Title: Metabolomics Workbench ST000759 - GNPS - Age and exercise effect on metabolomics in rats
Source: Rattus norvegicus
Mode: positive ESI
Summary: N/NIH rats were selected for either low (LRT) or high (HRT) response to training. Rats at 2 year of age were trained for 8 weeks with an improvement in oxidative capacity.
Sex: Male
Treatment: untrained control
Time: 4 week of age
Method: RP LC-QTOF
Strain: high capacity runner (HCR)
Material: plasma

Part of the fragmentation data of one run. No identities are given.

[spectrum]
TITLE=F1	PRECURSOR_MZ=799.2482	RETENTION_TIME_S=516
59.0628 82;
149.0238 49;
150.0257 10;
184.0707 44;
261.1472 9;
279.1575 14;
280.1637 22;
391.2860 138;
392.2867 130;
488.2306 6;
618.6181 9;
659.6202 7;
737.4407 5;
739.4219 9;
739.4600 6;
739.5541 10;
740.4314 8;
740.4668 10;
740.5477 20;
781.5200 14;
782.5511 34;
782.5806 8;
799.2440 999

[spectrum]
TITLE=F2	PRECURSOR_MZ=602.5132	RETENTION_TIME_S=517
84.0814 12;
88.1133 432;
133.0810 27;
178.1147 11;
212.1189 150;
264.2636 57;
265.2673 79;
266.2680 15;
373.2173 16;
413.2646 33;
416.2525 80;
417.2602 113;
482.2941 24;
525.2218 25;
537.2599 19;
555.2609 19;
555.2892 32;
567.5121 13;
602.5186 999

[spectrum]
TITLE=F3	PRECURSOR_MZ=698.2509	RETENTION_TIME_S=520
59.0640 38;
109.0979 8;
135.1155 11;
147.0625 24;
161.1375 15;
207.0302 86;
207.0517 11;
221.0839 193;
281.0506 101;
295.1033 260;
355.0677 32;
359.2587 14;
369.1228 233;
369.3516 303;
370.3611 42;
383.3232 10;
443.1407 70;
517.1439 22;
521.1444 11;
549.4774 40;
563.4761 17;
583.5422 41;
638.1473 59;
681.2139 62;
681.2354 38;
681.5557 58;
698.2545 999

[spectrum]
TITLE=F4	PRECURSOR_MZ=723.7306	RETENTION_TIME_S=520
88.1132 352;
264.2682 32;
369.3521 57;
370.3544 74;
600.6036 15;
618.6163 196;
636.6271 78;
663.4522 10;
688.5707 15;
706.5026 19;
723.7304 999

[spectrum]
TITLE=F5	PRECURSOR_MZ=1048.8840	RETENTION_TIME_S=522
413.2637 107;
658.6084 999;
1048.8833 621

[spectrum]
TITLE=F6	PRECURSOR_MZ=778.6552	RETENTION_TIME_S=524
193.0159 26;
209.0126 16;
221.0469 89;
237.0425 17;
453.3538 18;
461.2935 43;
473.3271 167;
489.3172 17;
491.3405 17;
551.5026 20;
579.5303 17;
637.5513 13;
713.5740 19;
725.6069 70;
743.6181 551;
760.6480 28;
761.6313 64;
778.6513 999

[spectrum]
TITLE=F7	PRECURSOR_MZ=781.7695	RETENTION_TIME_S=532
86.0972 29;
132.0771 32;
132.1132 20;
132.1381 999;
184.0729 35;
598.4847 44;
664.6559 47;
682.6524 37;
682.6741 33;
699.6401 62;
722.4815 40;
746.6218 80;
781.7707 855

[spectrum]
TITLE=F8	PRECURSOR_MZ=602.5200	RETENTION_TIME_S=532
88.1124 340;
133.0858 75;
134.0995 17;
177.1160 53;
212.1194 78;
212.1991 7;
252.2677 322;
313.2692 13;
368.3859 19;
414.2736 20;
415.2495 31;
416.2610 20;
417.2551 82;
439.3300 21;
549.3806 47;
567.5432 209;
567.5717 12;
585.5587 36;
602.5183 999

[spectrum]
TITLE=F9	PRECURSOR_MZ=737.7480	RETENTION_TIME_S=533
88.1138 522;
264.2689 62;
614.6198 24;
632.6323 363;
650.6421 150;
735.3873 11;
737.7463 999

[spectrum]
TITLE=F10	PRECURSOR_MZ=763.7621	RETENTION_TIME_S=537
88.1132 156;
184.0727 520;
185.0747 97;
264.2665 46;
646.6451 266;
658.6470 122;
664.6572 64;
676.6589 54;
763.7618 999

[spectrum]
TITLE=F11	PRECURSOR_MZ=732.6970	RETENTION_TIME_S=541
88.1136 132;
102.1281 7;
120.9956 24;
133.0872 14;
177.1112 11;
184.0723 94;
193.0165 34;
211.0283 9;
221.1390 8;
367.3369 21;
369.3471 7;
370.3607 10;
371.3577 14;
373.2735 17;
385.3582 16;
445.2941 14;
463.3050 24;
503.3258 9;
547.3335 90;
591.5750 9;
664.6446 10;
674.6472 7;
697.5630 8;
715.5104 7;
715.5881 126;
715.6171 13;
715.6310 9;
730.3304 8;
732.6973 999

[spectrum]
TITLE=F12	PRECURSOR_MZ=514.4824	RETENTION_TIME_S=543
88.1132 866;
89.0618 51;
116.1405 64;
328.1972 130;
328.2101 87;
329.2159 65;
413.2592 49;
413.2717 304;
497.3896 200;
497.4016 80;
497.4551 27;
514.4836 999

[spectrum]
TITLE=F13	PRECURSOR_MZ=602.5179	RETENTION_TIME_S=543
88.0797 8;
88.1135 355;
89.0600 8;
102.1263 9;
133.0831 10;
212.1207 50;
298.9602 15;
416.2439 29;
417.2624 100;
440.3854 36;
567.5193 31;
585.4617 28;
602.5174 999

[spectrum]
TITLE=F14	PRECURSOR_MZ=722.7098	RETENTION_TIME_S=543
59.0631 109;
264.2697 7;
369.3508 9;
425.3635 10;
449.3633 9;
575.5079 12;
581.5394 5;
607.5576 11;
628.6269 5;
646.6450 30;
664.6586 8;
704.6924 17;
705.4960 10;
722.7103 999

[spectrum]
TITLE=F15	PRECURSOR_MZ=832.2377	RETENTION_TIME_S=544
184.0727 53;
185.0776 8;
207.0324 13;
221.0830 32;
266.9976 15;
281.0515 65;
295.1016 19;
341.0161 28;
355.0690 216;
400.9866 8;
415.0245 19;
415.0414 15;
429.0836 28;
442.3113 7;
489.0508 8;
503.0938 9;
503.1123 25;
574.4896 8;
577.1268 11;
649.5153 127;
772.5829 6;
773.5070 132;
815.2001 8;
832.2350 999

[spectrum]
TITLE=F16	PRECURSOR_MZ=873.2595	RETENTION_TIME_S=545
59.0628 35;
86.0973 12;
125.0024 26;
184.0723 421;
185.0766 14;
686.6494 22;
786.5931 239;
790.2743 12;
813.5112 12;
814.4918 18;
873.2617 999

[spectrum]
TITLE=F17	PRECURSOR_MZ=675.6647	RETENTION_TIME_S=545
360.3515 243;
640.6259 999;
658.6348 23;
675.6623 135

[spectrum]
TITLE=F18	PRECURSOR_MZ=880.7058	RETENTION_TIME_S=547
184.0710 44;
337.2669 13;
339.2884 9;
490.3825 18;
559.4334 9;
561.4501 13;
567.4324 6;
569.4479 23;
569.4703 11;
571.4763 8;
576.5187 8;
597.4824 8;
613.4819 5;
621.4826 115;
623.5009 104;
625.5062 7;
697.6528 5;
820.5472 10;
821.6480 8;
863.6698 31;
880.7100 999

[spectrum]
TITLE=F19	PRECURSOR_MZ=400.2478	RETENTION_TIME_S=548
88.1132 999;
102.1283 22;
271.1552 78;
300.1702 20;
313.1955 22;
382.3075 40;
383.2818 50;
383.3540 46;
400.2504 502

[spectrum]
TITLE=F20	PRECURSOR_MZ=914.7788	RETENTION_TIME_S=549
88.1132 13;
313.2727 10;
575.4998 125;
577.5170 34;
578.5219 12;
593.5050 14;
595.4294 10;
595.4673 11;
597.4845 26;
599.4987 41;
600.5081 16;
601.5112 56;
603.5366 19;
615.4953 29;
616.5035 28;
617.5118 59;
623.4993 35;
625.5215 11;
832.5719 12;
854.5691 72;
861.7305 16;
869.7396 10;
879.7386 426;
897.7527 61;
914.7695 999

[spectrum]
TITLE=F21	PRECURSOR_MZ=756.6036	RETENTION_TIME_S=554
100.1123 9;
337.2412 193;
397.2907 25;
416.3111 16;
696.5831 321;
756.6036 999

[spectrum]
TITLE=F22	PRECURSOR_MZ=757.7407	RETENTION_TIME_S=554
83.0867 18;
100.1133 345;
337.2413 70;
338.2441 60;
397.2858 7;
696.5897 14;
697.5875 195;
755.3326 11;
757.7420 999

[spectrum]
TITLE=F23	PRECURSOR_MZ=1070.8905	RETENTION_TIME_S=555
413.2668 948;
414.2732 22;
680.6202 999;
1070.8932 907

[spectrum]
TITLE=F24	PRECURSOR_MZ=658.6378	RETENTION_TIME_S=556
360.3520 141;
640.6268 999;
658.6431 128

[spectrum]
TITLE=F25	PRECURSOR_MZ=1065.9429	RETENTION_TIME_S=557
149.0219 118;
184.0670 30;
184.0784 27;
261.1487 42;
279.1589 88;
360.3466 56;
391.2841 999;
408.3155 37;
413.2609 27;
638.6081 29;
639.6322 23;
640.6286 803;
641.5845 47;
658.6292 55;
675.5287 62;
675.6695 236;
680.6287 32;
681.6473 30;
780.5873 58;
781.5505 24;
809.5857 38;
835.7075 20;
895.7278 21;
1005.7681 51;
1012.9000 22;
1030.8458 67;
1047.8967 22;
1048.6498 30;
1048.7777 37;
1048.8590 62;
1065.9393 552

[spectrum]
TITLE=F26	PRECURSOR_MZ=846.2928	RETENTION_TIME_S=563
147.0649 15;
184.0729 16;
207.0314 46;
221.0843 158;
267.0001 6;
281.0509 48;
295.1026 137;
355.0699 17;
369.1234 125;
443.1396 23;
517.1530 8;
542.4855 6;
758.5674 8;
759.5626 8;
759.5878 9;
829.2640 27;
846.2897 999

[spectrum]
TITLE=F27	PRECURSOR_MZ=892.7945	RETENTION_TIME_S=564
573.4860 25;
575.5010 550;
577.5170 599;
593.5103 32;
601.5172 575;
603.5335 59;
619.5251 41;
827.6612 44;
839.7457 48;
857.7573 707;
875.7653 264;
892.7885 999

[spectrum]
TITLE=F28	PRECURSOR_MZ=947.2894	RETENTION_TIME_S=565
59.0631 49;
635.4974 35;
636.5024 22;
642.4449 6;
663.4926 6;
804.5447 11;
843.4905 11;
862.5662 7;
862.6055 18;
865.6323 7;
865.6758 9;
884.5438 9;
885.0770 9;
887.4805 11;
887.5183 11;
887.5540 7;
912.5831 7;
917.5445 12;
929.7050 7;
947.2812 999

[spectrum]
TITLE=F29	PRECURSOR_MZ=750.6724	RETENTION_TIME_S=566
88.1132 269;
449.3627 9;
451.3783 10;
453.3902 24;
477.3911 17;
479.4059 11;
491.4092 9;
493.4211 12;
507.4424 9;
521.4517 7;
533.4575 6;
561.4812 10;
575.4981 16;
603.5285 8;
732.7134 13;
733.7572 6;
748.2443 7;
750.6699 999

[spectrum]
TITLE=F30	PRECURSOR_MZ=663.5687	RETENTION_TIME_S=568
88.1150 17;
102.1294 35;
109.1029 6;
135.1154 14;
147.1156 8;
175.1493 8;
184.0784 6;
219.2157 7;
229.1989 14;
233.2250 7;
259.2463 7;
277.2143 61;
287.2820 8;
294.2091 19;
295.2280 114;
327.0727 11;
367.3344 17;
369.3498 254;
383.1437 18;
393.3551 12;
413.2688 6;
439.2062 75;
495.2686 177;
495.3074 10;
551.3272 215;
551.3633 7;
562.4036 105;
562.4278 11;
576.4146 121;
576.4515 18;
607.3904 275;
646.4897 15;
661.4813 12;
663.5643 999

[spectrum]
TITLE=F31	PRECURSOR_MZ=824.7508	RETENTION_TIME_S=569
184.0732 64;
264.2683 183;
282.2808 29;
467.3657 23;
490.4956 23;
502.4993 53;
520.5042 999;
523.4288 22;
537.4863 60;
551.4623 30;
551.5021 39;
565.5220 27;
765.6031 25

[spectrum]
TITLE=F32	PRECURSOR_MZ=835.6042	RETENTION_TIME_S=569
184.0742 54;
185.0790 8;
547.4611 6;
548.4775 6;
575.5016 101;
576.5026 243;
578.5220 5;
652.6068 16;
715.4562 14;
776.5953 45;
818.6830 13;
835.6037 999

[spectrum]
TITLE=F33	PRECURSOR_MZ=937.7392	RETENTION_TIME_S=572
88.1143 7;
184.0711 7;
337.2729 6;
338.2733 8;
339.2810 5;
339.2953 6;
340.2876 9;
341.2888 7;
576.5078 25;
600.5036 10;
615.4937 11;
616.4904 17;
617.5058 15;
618.4991 7;
623.4982 34;
624.5021 82;
625.5085 156;
626.5124 124;
628.5159 10;
649.5029 12;
650.5086 12;
664.5071 6;
852.6744 11;
877.6396 6;
895.6364 6;
895.6885 9;
895.7285 7;
902.6903 6;
902.7466 10;
920.7358 95;
937.7465 999

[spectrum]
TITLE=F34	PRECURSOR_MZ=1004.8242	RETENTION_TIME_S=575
88.1128 79;
657.4990 52;
671.5018 95;
685.5174 153;
846.6580 87;
903.7556 31;
919.6710 231;
919.7202 29;
919.7552 33;
921.6682 31;
922.6971 738;
944.8193 24;
946.6959 999;
986.8795 20;
987.7529 47;
995.7001 49

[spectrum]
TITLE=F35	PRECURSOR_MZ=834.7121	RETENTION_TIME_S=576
88.1133 27;
184.0721 224;
523.4720 95;
535.4399 19;
547.4736 20;
549.4882 22;
561.4557 26;
575.4997 902;
577.5154 520;
603.5314 31;
605.5486 20;
651.5182 21;
817.6792 52;
817.7049 28;
834.7147 999

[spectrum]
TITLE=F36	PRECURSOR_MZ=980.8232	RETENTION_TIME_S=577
291.2303 74;
655.4897 104;
922.6965 27;
963.7244 999

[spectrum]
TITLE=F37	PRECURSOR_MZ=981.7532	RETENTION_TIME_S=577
291.2311 51;
292.2340 28;
655.4902 33;
656.4937 72;
896.6752 21;
921.6913 27;
964.7265 999;
981.7549 680

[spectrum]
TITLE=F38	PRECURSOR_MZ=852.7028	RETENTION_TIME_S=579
264.2689 157;
507.4400 52;
530.5257 170;
531.4352 41;
548.5347 35;
585.4952 25;
623.4999 34;
793.5931 22;
817.6738 23;
834.7627 999;
835.6717 29;
852.7009 901

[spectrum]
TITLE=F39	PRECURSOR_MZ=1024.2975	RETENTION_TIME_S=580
59.0623 24;
59.0721 9;
100.1095 12;
622.5042 11;
821.6561 13;
939.6849 7;
939.7141 9;
964.6782 9;
1005.9407 23;
1006.6929 19;
1024.2993 999

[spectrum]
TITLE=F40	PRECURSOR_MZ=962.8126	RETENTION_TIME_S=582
88.1135 116;
599.4998 5;
601.5073 8;
603.5366 6;
623.5018 6;
625.5147 11;
627.5336 8;
649.5137 65;
650.5215 6;
651.5298 253;
665.5143 6;
945.7457 57;
945.7829 11;
962.8042 999
